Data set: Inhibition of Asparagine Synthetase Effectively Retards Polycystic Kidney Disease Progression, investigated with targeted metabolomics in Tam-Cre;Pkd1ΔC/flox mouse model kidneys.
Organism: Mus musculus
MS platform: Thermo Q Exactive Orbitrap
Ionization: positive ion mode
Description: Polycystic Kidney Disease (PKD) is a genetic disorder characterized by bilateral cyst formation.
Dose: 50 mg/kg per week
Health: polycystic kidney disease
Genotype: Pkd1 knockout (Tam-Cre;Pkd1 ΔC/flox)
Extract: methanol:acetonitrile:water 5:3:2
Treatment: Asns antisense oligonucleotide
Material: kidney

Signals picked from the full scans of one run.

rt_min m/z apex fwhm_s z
2.13 192.138 1.2e5 1 -
2.13 571.035 1.2e5 1 -
2.13 590.059 1.1e5 1 -
2.13 357.301 9.9e4 9 -
2.13 415.212 8.1e4 1 -
2.13 575.029 7.8e4 1 -
2.13 484.384 7.5e4 5 -
2.13 344.316 7.4e4 2 -
2.13 788.607 5.6e5 13 1
2.13 814.574 4.6e5 14 1
2.13 830.571 4.4e5 11 1
2.13 804.554 4.4e5 14 -
2.13 716.523 2.1e5 15 -
2.13 856.586 1.5e5 11 1
2.13 743.542 1.4e5 15 -
2.13 90.067 1.2e5 15 -
2.13 595.014 9.7e4 1 -
2.13 230.131 9.5e4 1 -
2.13 721.594 8.7e4 13 -
2.13 515.800 8.7e4 1 -
2.13 794.567 8.4e4 4 -
2.13 181.122 7.7e4 2 -
2.14 818.606 9.3e5 12 -
2.14 835.605 6.0e5 12 -
2.14 809.579 5.3e5 15 -
2.14 769.593 4.7e5 14 1
2.14 89.731 4.6e5 14 -
2.14 242.284 2.6e5 2 -
2.14 550.387 2.4e5 3 1
2.14 491.309 1.8e5 2 -
2.14 550.278 1.8e5 4 -
2.14 513.322 1.8e5 2 -
2.14 330.300 1.5e5 2 -
2.14 89.842 1.1e5 13 -
2.14 617.180 8.9e4 5 -
2.14 746.571 8.5e4 10 -
2.14 84.621 8.2e4 13 -
2.14 493.787 7.6e4 2 -
2.14 811.604 1.5e6 15 -
2.14 736.576 4.5e5 14 -
2.14 468.368 2.8e5 2 1
2.14 747.610 1.9e5 14 -
2.14 451.320 1.7e5 1 -
2.14 558.421 1.6e5 1 -
2.14 838.632 1.3e5 9 1
2.14 548.371 7.4e4 1 -
2.14 528.411 7.3e4 2 -
2.15 260.168 8.4e5 2 1
2.15 311.185 4.3e5 2 -
2.15 748.528 3.9e5 13 1
2.15 171.138 3.0e5 2 -
2.15 594.377 2.9e5 3 1
2.15 805.557 2.4e5 12 -
2.15 816.591 2.0e5 17 1
2.15 469.296 1.9e5 2 2
2.15 854.570 1.5e5 15 1
2.15 331.002 1.2e5 1 -
2.15 348.326 1.1e5 2 -
2.15 471.774 1.1e5 1 -
2.15 717.526 1.0e5 4 1
2.15 225.149 9.2e4 1 -
2.15 449.760 8.0e4 1 -
2.15 822.565 7.6e4 6 -
2.15 777.563 7.4e4 19 -
2.15 826.538 7.3e4 3 -
2.15 386.326 8.3e5 1 1
2.15 327.008 5.2e5 1 -
2.15 756.553 5.2e5 60 -
2.15 299.183 4.5e5 1 -
2.15 329.005 4.4e5 1 -
2.15 790.539 4.3e5 14 1
2.15 836.616 3.6e5 14 -
2.15 742.539 2.9e5 14 -
2.15 544.338 2.7e5 2 1
2.15 266.284 2.5e5 3 1
2.15 277.201 2.3e5 2 -
2.15 294.227 2.1e5 2 -
2.15 178.123 2.1e5 1 -
2.15 288.641 1.9e5 2 -
2.15 225.196 1.7e5 1 -
2.15 814.632 1.2e5 12 1
2.15 253.180 1.2e5 2 -
2.15 876.532 1.1e5 2 -
2.15 199.189 1.1e5 1 -
2.15 106.086 1.0e5 1 -
2.15 816.704 9.8e4 10 -
2.15 397.324 9.0e4 15 -
2.15 659.482 7.1e4 5 -
2.15 797.625 6.9e4 9 -
2.16 393.286 1.0e6 1 1
2.16 194.154 7.4e5 2 1
2.16 387.193 7.4e5 1 -
2.16 474.358 6.0e5 2 1
2.16 376.259 4.7e5 1 -
2.16 398.241 3.5e5 1 -
2.16 384.322 1.3e5 1 -
2.16 832.506 1.2e5 2 -
2.16 334.310 1.2e5 1 -
2.16 90.008 9.8e4 6 -
2.16 421.317 2.0e5 1 -
2.16 744.453 1.5e5 2 1
2.16 818.062 8.0e4 15 2
2.16 99.014 1.7e5 4 -
2.16 838.547 1.1e5 1 -
2.17 415.212 1.7e6 1 1
2.17 432.238 7.7e5 1 1
2.17 437.193 2.5e5 1 -
2.17 460.269 2.4e5 1 -
2.17 458.254 2.4e5 1 -
2.17 177.055 2.1e5 1 -
2.17 151.112 1.9e5 2 -
2.17 700.427 1.9e5 2 1
2.17 494.254 1.7e5 1 -
2.17 235.133 1.5e5 2 -
2.17 223.096 1.1e5 1 -
2.17 177.127 9.6e4 2 -
2.17 656.401 2.3e5 1 1
2.17 249.206 2.0e5 2 -
2.17 256.300 2.0e5 4 -
2.17 271.188 1.7e5 1 -
2.17 295.190 1.6e5 1 -
2.17 149.023 1.6e5 2 -
2.17 254.284 9.0e4 2 -
2.18 612.374 2.1e5 1 1
2.18 255.195 1.3e5 2 -
2.18 227.201 7.7e4 1 -
2.18 330.337 1.7e5 2 1
2.18 568.349 1.5e5 2 -
2.18 297.242 1.4e5 3 -
2.18 423.199 1.2e5 1 -
2.19 172.170 2.8e5 1 -
2.19 412.342 1.4e5 2 -
2.19 524.322 1.0e5 2 -
2.19 418.243 1.0e5 1 -
2.19 455.385 1.7e5 1 -
2.19 318.316 9.6e4 2 -
2.19 542.426 7.6e4 5 -
2.19 373.295 7.0e4 1 -
2.20 263.082 1.1e5 1 -
2.20 616.463 9.5e4 2 1
2.20 201.185 8.7e4 4 -
2.20 450.358 9.7e5 2 1
2.20 298.347 3.3e5 2 1
2.20 297.076 1.8e5 1 -
2.20 319.058 1.0e5 1 -
2.20 454.374 1.3e5 2 -
2.20 498.400 1.0e5 3 1
2.21 89.619 5.8e5 4 -
2.21 103.087 2.0e5 10 -
2.21 410.348 9.2e4 3 -
2.21 666.434 8.2e4 4 -
2.21 153.127 8.0e4 4 -
2.21 286.310 2.4e5 3 -
2.22 371.327 1.1e6 2 1
2.22 212.201 2.8e5 1 -
2.22 256.227 1.5e5 1 -
2.22 637.468 8.5e4 4 -
2.22 349.295 7.1e4 5 -
2.23 115.050 3.5e5 8 -
2.23 87.055 1.9e5 10 -
2.23 191.143 1.9e5 1 -
2.23 544.405 9.9e4 1 -
2.23 100.063 2.6e5 2 -
2.23 779.542 8.2e4 8 -
2.24 281.295 2.5e5 4 -
2.24 456.353 1.1e5 2 -
2.24 500.380 1.1e5 1 -
2.24 165.077 9.2e4 3 -
2.24 183.080 8.4e4 1 -
2.24 408.332 7.5e4 5 -
2.24 150.103 7.4e4 3 -
2.24 452.358 6.9e4 4 -
2.24 140.082 1.6e6 2 -
2.24 170.096 8.1e5 1 1
2.24 101.035 7.7e5 5 -
2.24 179.093 6.8e5 2 1
2.24 114.074 2.7e5 2 -
2.24 100.040 2.1e5 2 -
2.24 125.071 2.0e5 2 -
2.24 96.068 1.7e5 1 -
2.24 108.068 1.4e5 2 -
2.24 197.103 1.1e5 3 -
2.24 174.090 1.0e5 4 -
2.24 212.616 9.8e4 1 -
2.24 297.082 7.2e4 1 -
2.24 223.064 7.0e4 1 -
2.25 219.095 2.9e5 1 -
2.25 615.455 1.2e5 4 -
2.25 412.327 1.0e5 1 -
2.25 141.066 7.4e4 4 -
2.25 242.284 1.5e6 4 1
2.25 740.523 1.2e6 12 -
2.25 788.523 6.6e5 7 1
2.25 772.528 5.0e5 10 1
2.25 444.368 3.0e5 3 1
2.25 111.522 1.3e5 3 -
2.25 307.248 1.0e5 1 -
2.25 409.724 9.8e4 21 -
2.25 368.301 8.4e4 1 -
2.25 674.505 8.3e4 2 -
2.25 100.086 7.7e4 3 -
2.25 373.256 7.6e4 2 -
2.25 111.020 1.4e6 2 -
2.25 466.329 1.7e5 4 -
2.25 205.017 1.7e5 21 -
2.25 411.740 1.0e5 4 2
2.25 285.204 7.3e4 2 -
2.26 526.293 1.2e6 2 1
2.26 299.258 2.6e5 1 -
2.26 776.559 1.6e5 15 -
2.26 281.247 1.4e5 2 -
2.26 398.226 7.5e4 9 -
2.26 559.393 7.2e4 2 -
2.26 99.055 1.7e6 1 -
2.26 87.092 9.0e5 1 -
2.26 193.122 3.3e5 1 -
2.26 402.358 3.2e5 3 1
2.26 274.184 1.2e5 2 -
2.26 433.265 9.6e4 11 -
2.26 68.049 7.5e4 4 -
2.27 167.070 9.8e5 1 1
2.27 741.526 5.1e5 12 -
2.27 199.169 8.5e4 4 -
2.27 149.095 7.5e4 6 -
2.27 182.009 7.6e5 1 -
2.27 476.373 7.4e5 3 1
2.27 209.154 1.3e5 3 -
2.27 537.380 1.0e5 2 -
2.27 149.023 8.9e4 1 -
2.28 111.020 1.5e6 11 -
2.28 766.539 9.0e5 13 1
2.28 244.227 7.4e5 1 -
2.28 89.619 4.1e5 7 -
2.28 631.393 1.9e5 1 2
2.28 206.096 1.9e5 1 -
2.28 515.366 1.7e5 2 2
2.28 612.359 1.4e5 1 -
2.28 653.406 1.3e5 1 2
2.28 397.724 1.3e5 6 -
2.28 410.732 1.1e5 10 -
2.28 426.342 9.7e4 1 -
2.28 408.293 9.4e4 2 -
2.28 711.143 8.9e4 2 3
2.28 470.384 7.9e4 2 -
2.28 595.920 7.8e4 3 -
2.28 90.008 7.6e4 2 -
2.28 587.367 4.9e5 1 2
2.28 609.379 3.9e5 1 2
2.28 493.353 2.5e5 1 2
2.28 589.844 1.8e5 1 2
2.28 681.791 1.4e5 1 3
2.28 696.467 1.1e5 2 3
2.28 593.442 1.1e5 4 2
2.28 424.363 9.7e4 3 -
2.28 683.443 8.5e4 2 3
2.28 295.227 8.4e4 1 -
2.29 74.060 5.5e5 26 -
2.29 471.340 2.6e5 2 2
2.29 567.831 1.7e5 1 2
2.29 495.831 1.2e5 1 -
2.29 473.818 9.8e4 3 -
2.29 565.353 5.1e5 1 2
2.29 451.805 1.2e5 2 -
2.29 667.116 9.2e4 2 3
2.29 543.340 6.0e5 2 2
2.29 545.818 2.6e5 2 2
2.29 652.441 1.1e5 3 3
2.29 668.768 7.4e4 4 3
2.30 449.327 2.4e5 2 2
2.30 429.792 1.4e5 2 -
2.30 427.314 1.2e5 2 2
2.30 315.195 1.2e5 1 -
2.30 623.090 1.1e5 2 3
2.30 268.300 1.6e6 4 1
2.30 521.327 5.8e5 2 2
2.30 523.805 3.5e5 1 2
2.30 501.792 3.3e5 1 -
2.30 499.314 3.0e5 2 2
2.30 571.429 1.5e5 4 2
2.30 255.232 1.1e5 2 -
2.30 637.765 1.1e5 3 3
2.30 602.448 1.1e5 1 -
2.30 482.794 1.1e5 1 -
2.30 738.507 9.6e4 12 -
2.30 573.907 9.2e4 2 -
2.30 91.054 8.8e4 4 -
2.30 327.214 8.7e4 4 -
2.30 86.060 8.0e4 14 -
2.30 797.524 7.5e4 1 -
2.30 736.448 7.1e4 1 -
2.31 539.366 1.2e5 1 -
2.31 519.831 1.1e5 1 -
2.31 480.317 1.0e5 1 -
2.31 479.778 9.9e4 1 -
2.31 558.421 9.4e4 2 -
2.31 593.739 9.0e4 3 -
2.31 618.666 8.7e4 2 -
2.31 517.353 2.7e5 1 2
2.31 936.568 1.7e5 1 1
2.31 514.395 1.3e5 2 -
2.31 387.272 1.2e5 2 -
2.31 854.546 1.0e5 1 -
2.31 608.415 9.3e4 3 3
2.31 624.742 8.5e4 2 3
2.32 495.340 4.7e5 1 2
2.32 892.542 2.6e5 1 1
2.32 704.516 1.8e5 2 1
2.32 278.610 1.5e5 2 -
2.32 748.544 1.4e5 1 -
2.32 90.008 8.9e4 6 -
2.32 604.369 8.4e4 2 -
2.32 897.498 7.7e4 1 -
2.32 475.805 4.1e5 1 2
2.32 432.199 2.9e5 1 1
2.32 497.818 2.7e5 1 -
2.32 810.521 2.3e5 2 -
2.32 470.369 1.7e5 2 -
2.32 271.227 1.1e5 3 -
2.32 853.471 8.2e4 1 -
2.32 597.641 8.2e4 2 -
2.32 815.477 6.9e4 1 -
2.33 473.327 6.9e5 1 2
2.33 766.495 3.6e5 2 1
2.33 848.516 3.4e5 2 1
2.33 524.275 1.6e5 2 -
2.33 771.450 1.2e5 1 -
2.33 594.073 9.6e4 2 -
2.33 585.395 7.2e4 2 -
2.33 678.443 9.3e5 2 1
2.33 453.792 7.2e5 1 2
2.33 722.469 5.9e5 2 1
2.33 526.293 4.5e5 3 1
2.33 884.594 4.1e5 1 1
2.33 804.489 4.1e5 1 1
2.33 451.314 4.0e5 1 2
2.33 727.424 2.6e5 1 -
2.33 660.489 2.6e5 2 1
2.33 209.154 2.1e5 1 -
2.33 382.316 1.6e5 4 -
2.33 574.639 1.5e5 2 -
2.33 579.064 1.3e5 2 -
2.33 456.269 1.3e5 1 -
2.33 809.445 1.2e5 1 -
2.33 607.659 9.8e4 3 -
2.33 760.175 8.0e4 1 3
2.33 607.408 7.4e4 2 -
2.34 634.416 1.3e6 2 1
2.34 840.568 8.0e5 1 1
2.34 760.463 4.3e5 1 1
2.34 683.398 3.1e5 1 1
2.34 616.463 2.3e5 2 1
2.34 845.524 2.1e5 1 1
2.34 243.135 1.2e5 1 -
2.34 564.872 9.7e4 4 -
2.34 343.245 9.3e4 2 -
2.34 765.419 9.2e4 1 -
2.34 551.894 7.7e4 3 -
2.34 502.338 1.5e6 2 1
2.34 590.390 1.4e6 2 1
2.34 716.437 4.7e5 2 1
2.34 639.372 4.5e5 2 1
2.34 375.214 1.7e5 1 -
2.34 549.416 1.5e5 4 2
2.34 370.259 1.5e5 1 -
2.34 338.290 1.3e5 1 -
2.34 721.392 1.1e5 1 -
2.34 299.219 1.1e5 1 -
2.34 575.878 7.8e4 3 -
2.34 321.263 6.9e4 4 -
2.34 463.267 1.3e6 2 1
2.34 507.293 1.1e6 2 1
2.34 458.311 9.5e5 2 1
2.34 551.319 8.3e5 2 1
2.34 419.240 6.3e5 2 1
2.34 595.345 6.0e5 2 1
2.34 414.285 4.8e5 2 1
2.34 801.497 4.3e5 1 1
2.34 572.437 2.5e5 2 1
2.34 677.366 1.1e5 1 -
2.34 731.159 1.0e5 2 -
2.34 565.123 9.8e4 2 -
2.34 759.840 9.2e4 3 -
2.34 176.093 7.6e4 7 -
2.35 757.471 1.1e6 1 1
2.35 267.172 5.5e5 1 -
2.35 672.411 3.8e5 1 1
2.35 235.169 2.4e5 1 -
2.35 773.445 2.2e5 1 -
2.35 528.411 2.2e5 1 1
2.35 83.613 2.1e5 1 -
2.35 717.801 1.4e5 3 -
2.35 701.808 1.4e5 3 -
2.35 730.491 1.3e5 2 -
2.35 732.142 1.1e5 2 -
2.35 530.369 1.0e5 1 -
2.35 553.865 9.0e4 3 -
2.35 479.241 8.4e4 1 -
2.35 745.165 7.9e4 2 3
2.35 486.343 7.7e4 1 -
2.35 484.384 2.9e5 2 -
